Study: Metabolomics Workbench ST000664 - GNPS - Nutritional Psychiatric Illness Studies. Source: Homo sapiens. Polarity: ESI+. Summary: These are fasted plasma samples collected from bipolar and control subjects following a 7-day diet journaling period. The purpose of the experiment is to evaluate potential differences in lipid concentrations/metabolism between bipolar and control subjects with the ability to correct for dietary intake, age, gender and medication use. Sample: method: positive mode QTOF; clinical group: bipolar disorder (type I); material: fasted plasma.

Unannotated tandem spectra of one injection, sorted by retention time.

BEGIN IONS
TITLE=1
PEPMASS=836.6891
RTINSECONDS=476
184.0734 4
652.5979 10
653.6046 51
776.5969 10
777.5975 100
833.9784 3
END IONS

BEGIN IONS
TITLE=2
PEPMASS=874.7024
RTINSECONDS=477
184.0737 25
816.6538 100
END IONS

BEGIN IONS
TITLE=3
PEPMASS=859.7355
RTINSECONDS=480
184.0736 19
801.6828 100
859.7255 20
END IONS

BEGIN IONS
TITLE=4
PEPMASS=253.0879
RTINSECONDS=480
59.0632 43
88.9376 3
114.9521 3
116.9686 71
134.9793 7
152.9895 2
195.0368 100
253.0905 10
END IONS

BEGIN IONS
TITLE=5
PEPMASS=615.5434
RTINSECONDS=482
313.2751 11
314.2762 21
315.2802 24
316.2817 13
339.2894 9
340.2928 20
341.2962 26
342.2986 15
577.5236 3
578.5204 6
579.5322 4
580.5286 100
598.5418 8
END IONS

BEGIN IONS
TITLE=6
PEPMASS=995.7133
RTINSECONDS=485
184.0729 15
801.6852 100
995.7098 25
END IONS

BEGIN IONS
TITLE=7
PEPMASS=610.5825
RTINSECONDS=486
59.0623 13
95.0915 2
137.1311 4
223.1396 11
243.2262 4
283.2628 4
311.2673 8
311.3034 3
313.2727 20
337.2700 26
339.2942 16
355.0584 3
355.0770 11
369.3499 12
415.2169 7
416.2101 5
416.2249 3
551.0374 4
575.5109 100
592.5970 6
593.4926 26
END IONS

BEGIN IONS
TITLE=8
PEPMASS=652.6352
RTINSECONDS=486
59.0628 27
109.1008 2
236.2356 3
263.2365 4
337.2727 7
339.2904 15
353.2691 8
355.2839 100
379.2870 23
381.2914 7
381.3108 3
407.3153 29
409.3398 4
435.3459 39
437.3664 3
463.3732 7
465.3968 2
491.4051 7
519.4420 29
547.4705 26
575.4764 3
575.5081 16
576.5679 7
603.5245 4
603.5490 6
617.5445 10
634.5958 5
634.6398 3
END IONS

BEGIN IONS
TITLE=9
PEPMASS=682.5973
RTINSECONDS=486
59.0631 4
60.0667 2
70.0669 2
88.0765 30
236.2306 3
265.2410 2
295.1874 2
339.2955 3
367.3346 2
369.3484 6
383.3058 4
411.3120 2
496.2661 2
497.2569 3
497.2758 3
552.3468 5
553.3025 2
553.3415 8
577.5829 2
608.3914 4
609.3821 6
609.4102 5
646.6445 12
647.5681 4
664.6088 5
664.6313 2
665.4583 43
682.6033 100
END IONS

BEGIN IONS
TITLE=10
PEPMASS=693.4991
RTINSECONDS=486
59.0630 13
224.2461 3
236.2365 14
254.2469 4
295.1991 11
313.1887 3
321.2126 53
339.2225 7
377.2469 13
441.9872 3
499.4252 4
558.5468 3
558.5627 9
573.4705 4
576.5750 47
576.6121 2
577.4681 3
591.4620 3
594.5735 10
594.5939 7
633.4767 100
675.5725 3
691.3068 4
END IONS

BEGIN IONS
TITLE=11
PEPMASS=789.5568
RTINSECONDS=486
116.9687 5
184.0737 43
185.0766 5
195.0362 100
789.5532 17
END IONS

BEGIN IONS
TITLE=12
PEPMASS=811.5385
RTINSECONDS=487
184.0726 19
217.0182 44
262.2536 7
263.2549 4
613.6096 6
617.5118 100
630.6154 4
631.6191 22
649.6376 4
752.5798 4
793.6768 55
811.5322 22
END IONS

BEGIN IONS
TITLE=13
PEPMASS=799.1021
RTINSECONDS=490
184.0732 3
217.0182 60
252.2692 2
264.2695 28
265.2724 3
282.2799 3
393.0377 3
411.0483 100
587.0611 6
600.6094 9
601.6158 4
602.6280 3
605.0784 31
618.6158 37
619.6242 9
636.6290 4
780.6686 69
781.6763 27
799.1019 17
END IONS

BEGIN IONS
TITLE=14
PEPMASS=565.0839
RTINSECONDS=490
116.9692 3
195.0365 24
268.9515 4
310.9981 5
329.0098 13
353.0431 3
371.0562 100
565.0818 8
END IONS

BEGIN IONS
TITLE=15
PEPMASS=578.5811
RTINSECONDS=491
55.0585 1
95.0838 1
195.0378 1
266.2856 26
268.3024 1
284.2933 3
284.3074 1
312.3260 11
560.5764 28
576.7845 2
578.5836 100
END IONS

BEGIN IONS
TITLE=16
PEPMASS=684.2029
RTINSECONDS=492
73.0486 1
147.0656 1
207.0318 2
221.0852 5
223.0683 1
225.0431 1
256.0165 1
267.0042 2
281.0517 3
295.1077 1
324.9859 1
341.0204 18
355.0698 11
359.0210 1
400.9898 2
411.3028 1
429.0890 24
489.0489 1
489.0676 1
682.0160 1
684.2020 100
END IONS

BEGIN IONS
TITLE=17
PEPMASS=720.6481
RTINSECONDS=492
59.0623 2
83.0872 2
100.1129 27
184.0768 2
262.2468 1
262.2595 2
263.2569 3
280.2603 1
319.1993 2
320.1951 1
320.2079 1
321.2138 2
322.2108 1
369.3585 3
579.5316 24
585.5797 1
602.5694 1
602.5961 2
603.5951 18
605.5494 2
620.5920 1
621.6019 3
621.6260 1
660.5015 7
660.5452 1
718.3176 1
718.3649 1
720.6481 100
END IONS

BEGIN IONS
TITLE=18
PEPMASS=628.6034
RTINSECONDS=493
177.1125 1
250.2558 4
252.2755 2
262.2554 27
264.2683 12
280.2646 3
282.2768 3
328.2926 8
329.2985 7
339.2898 3
340.2925 6
341.2960 4
355.2974 1
383.3340 1
411.3282 1
411.3534 2
415.2489 2
439.3710 2
439.3905 1
593.5483 21
598.5757 1
598.6008 1
610.5615 3
610.5880 11
611.4598 2
611.5479 4
611.5837 2
628.5959 100
END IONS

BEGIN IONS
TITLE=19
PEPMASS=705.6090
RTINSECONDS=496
59.0630 100
161.1353 14
184.0764 65
253.1068 9
275.9372 14
369.3425 16
370.3535 11
600.5159 34
629.6319 28
696.5385 15
END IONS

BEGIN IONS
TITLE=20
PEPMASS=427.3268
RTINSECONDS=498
86.0979 2
104.1099 1
118.9211 2
136.9305 1
162.9466 16
180.9572 1
184.0742 2
222.0217 7
222.7970 1
222.9013 1
227.1790 1
229.7506 1
232.9781 1
232.9950 3
240.0312 2
262.9776 2
264.2697 11
295.2036 1
308.2089 2
324.9268 1
344.9807 2
344.9968 1
376.3849 2
383.1601 1
406.3473 3
418.3194 29
418.8257 2
427.3272 100
END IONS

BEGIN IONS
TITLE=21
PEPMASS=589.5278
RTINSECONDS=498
59.0634 31
147.1153 6
161.1365 2
201.1689 3
244.2209 3
259.2386 2
369.3541 27
370.3549 74
370.3888 4
384.3628 3
395.0948 2
529.0668 4
572.4877 7
589.5261 100
END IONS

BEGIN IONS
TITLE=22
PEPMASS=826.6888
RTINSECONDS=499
184.0737 29
654.6123 16
778.6042 34
779.5987 2
815.7003 100
816.7045 13
END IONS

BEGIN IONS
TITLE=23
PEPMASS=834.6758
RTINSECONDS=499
184.0733 4
361.2749 5
392.3854 1
474.3730 4
484.2965 1
518.8581 1
614.6240 4
615.6306 1
632.6354 5
651.5375 1
693.6180 5
775.5371 1
776.6528 4
794.5673 1
805.1384 5
805.6459 1
815.7057 1
816.6519 1
831.9874 1
832.0309 1
834.6678 100
END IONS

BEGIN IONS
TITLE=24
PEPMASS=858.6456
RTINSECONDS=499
184.0748 39
195.0379 17
385.2736 49
474.3742 25
614.6082 4
654.6147 88
655.6058 10
664.5831 14
717.6146 19
759.6387 10
763.5103 13
778.5558 5
778.6074 98
793.5718 7
798.6094 14
798.6516 5
800.6535 31
800.6874 9
815.5849 5
815.6923 30
816.6767 5
816.7047 14
837.6746 100
838.6542 5
838.6887 30
839.6826 5
841.6161 13
841.6611 4
END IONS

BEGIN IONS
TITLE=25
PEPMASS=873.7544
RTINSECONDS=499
184.0739 18
815.6984 100
873.7529 17
END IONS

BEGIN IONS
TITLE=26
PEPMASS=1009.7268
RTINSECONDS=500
184.0735 13
815.6982 100
1009.7285 27
END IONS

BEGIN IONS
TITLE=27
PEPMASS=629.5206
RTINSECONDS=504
59.0627 12
211.2051 2
239.2373 3
240.2413 2
327.2535 5
328.2595 5
355.2837 82
356.2889 100
383.3154 38
384.3201 61
411.3470 17
412.3507 32
439.3911 2
440.3816 10
467.4087 3
468.4120 11
495.4409 6
496.4462 28
523.4708 13
524.4760 87
551.5062 3
552.5063 18
594.5486 12
END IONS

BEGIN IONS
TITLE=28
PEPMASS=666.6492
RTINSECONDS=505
59.0634 3
161.1340 1
262.2546 2
263.2576 3
264.2632 2
282.2794 1
311.2980 2
337.2780 1
339.2896 1
367.2836 1
369.3006 2
369.3503 25
407.3132 2
524.9664 1
524.9878 1
551.5023 1
561.4820 1
590.5970 1
606.9816 2
607.0125 1
607.5696 2
618.6107 1
630.6063 5
631.5564 11
631.5889 2
648.6272 28
649.5579 3
666.6399 100
END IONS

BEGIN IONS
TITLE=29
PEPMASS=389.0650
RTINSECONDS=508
116.9687 28
134.9785 5
152.9896 2
195.0370 100
371.0567 19
389.0663 5
END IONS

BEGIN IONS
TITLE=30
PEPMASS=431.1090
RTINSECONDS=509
116.9686 13
134.9786 4
195.0363 61
237.0831 100
431.1153 11
END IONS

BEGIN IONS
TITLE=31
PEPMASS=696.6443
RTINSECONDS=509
59.0635 19
100.1122 18
293.2132 2
367.3306 2
369.3511 34
381.3267 5
409.2557 4
579.5301 15
580.5590 2
581.5414 100
605.6040 2
636.4945 15
661.5447 4
678.5723 2
679.3813 3
679.4115 2
679.4231 4
679.5241 2
694.4321 3
END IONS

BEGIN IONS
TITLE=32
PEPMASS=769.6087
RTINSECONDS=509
59.0624 7
130.1257 2
184.0741 4
195.0386 3
311.3341 1
468.3798 1
469.3835 2
493.3789 2
494.3913 7
495.3930 5
495.4124 2
496.3961 3
496.4278 3
538.4524 2
579.5162 3
580.5295 8
580.5512 2
604.6198 2
627.5781 2
628.5378 14
645.5059 2
670.3036 2
709.5161 1
709.5829 2
710.5126 2
752.5663 3
752.6263 2
769.6108 100
END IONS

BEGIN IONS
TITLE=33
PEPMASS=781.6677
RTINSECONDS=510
59.0633 9
184.0723 5
306.2797 4
308.2938 4
321.2062 6
361.2861 5
385.2687 3
405.3289 4
468.4100 3
494.3465 3
536.4272 3
592.4773 3
592.5006 4
598.4549 3
598.4889 4
619.5367 3
648.6368 2
661.4909 7
661.5249 11
719.4535 3
721.5533 100
722.4774 11
722.5485 4
722.5876 3
764.5189 8
764.6281 7
764.6618 4
779.1260 4
END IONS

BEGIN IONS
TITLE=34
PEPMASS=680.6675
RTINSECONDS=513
59.0629 21
263.2345 1
264.2688 2
369.3554 1
381.3006 10
383.3155 23
407.3148 12
409.3329 7
411.3429 1
435.3470 4
437.3654 1
439.2051 1
463.3791 8
491.4100 4
493.4261 1
495.2654 4
519.4451 6
547.4734 5
551.3265 4
575.4991 18
603.5320 2
604.6023 8
607.3889 6
621.0334 1
622.6064 2
663.4500 17
670.6089 1
680.6642 100
END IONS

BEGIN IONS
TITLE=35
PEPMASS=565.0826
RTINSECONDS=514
116.9675 3
195.0360 27
268.9509 3
310.9983 6
329.0072 13
353.0485 4
371.0556 100
565.0833 9
END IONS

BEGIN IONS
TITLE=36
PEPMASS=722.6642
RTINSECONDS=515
59.0621 8
100.1124 4
147.1168 3
161.1312 3
165.0905 2
236.2374 4
243.2090 3
264.2695 3
301.2174 4
319.2280 10
369.3524 100
370.3557 3
528.4790 4
587.5997 3
604.6116 4
605.6077 24
607.5436 2
623.6197 9
687.5742 12
END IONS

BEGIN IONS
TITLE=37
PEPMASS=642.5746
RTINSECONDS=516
313.2721 10
339.2927 2
340.2920 3
341.3047 5
342.3109 5
343.3140 4
355.2832 2
369.3036 9
369.3333 12
383.3159 5
397.3339 3
425.3642 2
523.4725 2
537.4913 5
607.5588 100
642.5763 39
END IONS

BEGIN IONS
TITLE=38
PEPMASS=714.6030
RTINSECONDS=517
135.1170 4
161.1358 6
189.1655 3
203.1806 4
205.2040 4
213.1211 2
219.2174 2
259.2441 3
287.2776 3
341.3092 4
369.3497 79
379.2949 11
379.3136 4
397.2957 3
441.3120 14
551.4968 8
579.5389 14
599.5101 2
605.5936 2
679.5974 5
696.5499 3
697.5746 12
712.3422 5
714.6072 100
END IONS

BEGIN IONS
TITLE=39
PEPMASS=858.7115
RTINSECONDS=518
184.0731 31
195.0373 63
196.0363 12
237.0890 8
253.0909 28
521.4700 9
538.4064 6
547.4753 7
660.6520 6
678.6592 24
678.6821 21
696.6354 7
696.6885 100
696.7473 6
763.5176 24
775.5406 8
793.5215 9
793.5508 9
793.5815 14
798.4731 7
798.5245 13
798.5911 9
815.6003 7
823.5901 14
823.6885 25
840.7344 10
841.6473 6
841.6822 7
END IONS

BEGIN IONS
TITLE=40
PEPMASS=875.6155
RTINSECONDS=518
59.0630 4
116.9664 5
184.0748 6
195.0369 80
253.0956 5
575.4860 5
575.5168 6
576.4839 4
576.5084 13
577.5134 3
577.5521 4
578.5054 7
578.5259 6
601.5103 3
602.5124 6
602.5331 3
604.5411 6
678.6506 3
681.5572 3
696.6859 4
771.5435 7
815.6429 3
816.6180 7
840.5114 6
858.7198 5
858.7601 10
872.9090 5
875.6186 100
END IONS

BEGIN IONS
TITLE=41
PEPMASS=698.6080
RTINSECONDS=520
147.1172 2
161.1327 3
175.1484 2
243.2126 3
277.2132 3
295.2240 3
369.3525 100
663.5699 10
698.6034 56
END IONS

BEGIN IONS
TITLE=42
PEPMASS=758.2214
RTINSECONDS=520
147.0673 2
149.0447 1
184.0744 9
207.0364 2
221.0848 4
223.0727 1
266.9977 1
281.0526 17
295.1067 1
299.0626 1
324.9840 1
326.9650 2
341.0201 9
355.0712 5
359.0348 1
369.1222 1
415.0391 5
429.0895 10
475.0027 1
503.1078 15
741.2133 1
741.6100 1
758.2225 100
END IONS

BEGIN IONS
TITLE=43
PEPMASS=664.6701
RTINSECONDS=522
59.0624 14
266.2813 4
278.2810 14
279.2921 15
280.2828 3
280.2964 6
297.2982 6
369.3554 6
377.2538 7
440.2134 5
496.2589 5
552.3392 11
587.0479 3
608.3881 19
628.6095 8
628.6494 3
629.5184 6
629.5467 11
629.5757 4
646.5599 3
646.5841 3
646.6423 93
647.5089 3
647.5529 5
647.5705 13
647.6532 4
658.5792 4
664.6606 100
END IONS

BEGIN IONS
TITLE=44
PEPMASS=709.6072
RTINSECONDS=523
59.0624 100
131.0698 9
133.0984 5
264.2820 3
409.3298 6
411.0628 16
411.3407 28
630.5910 10
633.6259 20
649.3561 20
649.5126 5
651.6256 5
651.6490 10
692.5371 5
692.5928 16
END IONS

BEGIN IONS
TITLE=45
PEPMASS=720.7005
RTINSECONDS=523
59.0620 10
179.1798 1
184.0752 3
215.1748 1
334.2084 1
369.3507 5
369.3734 3
370.3640 1
579.5383 29
605.5372 4
644.6323 5
644.6588 1
660.6163 2
661.5283 2
703.5519 1
703.5687 1
720.6976 100
END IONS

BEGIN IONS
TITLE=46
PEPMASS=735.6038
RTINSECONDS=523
184.0712 3
264.2707 23
282.2794 4
418.3430 2
419.3293 3
600.6075 8
600.6292 3
618.6144 100
630.6218 8
636.6302 27
END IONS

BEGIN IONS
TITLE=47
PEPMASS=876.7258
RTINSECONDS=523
184.0710 12
184.0814 5
195.0363 16
253.0918 9
265.2580 4
293.2136 17
549.4871 51
549.5332 4
551.5033 5
575.4893 4
576.5115 7
577.4310 8
577.4641 17
577.5165 100
579.5278 4
602.5283 4
603.4592 52
603.5301 72
605.4704 33
631.4805 17
631.5063 17
654.6154 4
817.6019 10
817.6619 6
841.6558 5
841.7190 6
859.7058 21
859.7664 9
END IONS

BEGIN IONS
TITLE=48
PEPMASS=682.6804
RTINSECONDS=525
59.0632 20
184.0726 3
237.0963 3
264.2704 5
265.2846 4
282.2748 6
367.3371 8
369.3321 4
369.3486 7
369.3627 13
370.3582 3
385.3315 4
439.3756 5
465.3852 9
465.4044 4
493.4353 7
497.2612 12
553.3126 7
577.5320 3
609.3868 3
609.4075 7
619.6168 18
637.6131 3
637.6557 7
664.6128 3
664.6375 8
665.4648 61
682.6740 100
END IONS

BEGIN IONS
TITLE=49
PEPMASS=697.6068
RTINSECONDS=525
59.0629 15
147.1181 1
149.1340 1
161.1329 2
229.1896 1
243.2073 1
293.2068 6
294.2142 4
311.2236 5
312.2222 3
369.3523 35
370.3537 49
582.5422 4
618.6139 3
636.6332 1
680.5689 13
697.5993 100
END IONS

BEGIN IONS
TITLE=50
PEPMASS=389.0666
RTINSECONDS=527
116.9681 28
134.9784 4
195.0361 100
371.0560 21
389.0634 6
END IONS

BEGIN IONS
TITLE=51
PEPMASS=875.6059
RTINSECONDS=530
59.0625 5
116.9644 2
116.9724 2
134.9779 2
186.0793 1
195.0367 64
196.0388 6
237.0855 4
432.3844 2
575.5013 4
576.5096 13
577.5124 5
578.5264 7
601.5294 6
602.5260 10
604.5526 2
690.6498 1
701.5366 2
808.4545 2
815.3867 2
817.6793 3
824.4709 2
840.6808 2
858.6381 1
858.6691 4
858.7250 2
858.7656 3
875.6072 100
END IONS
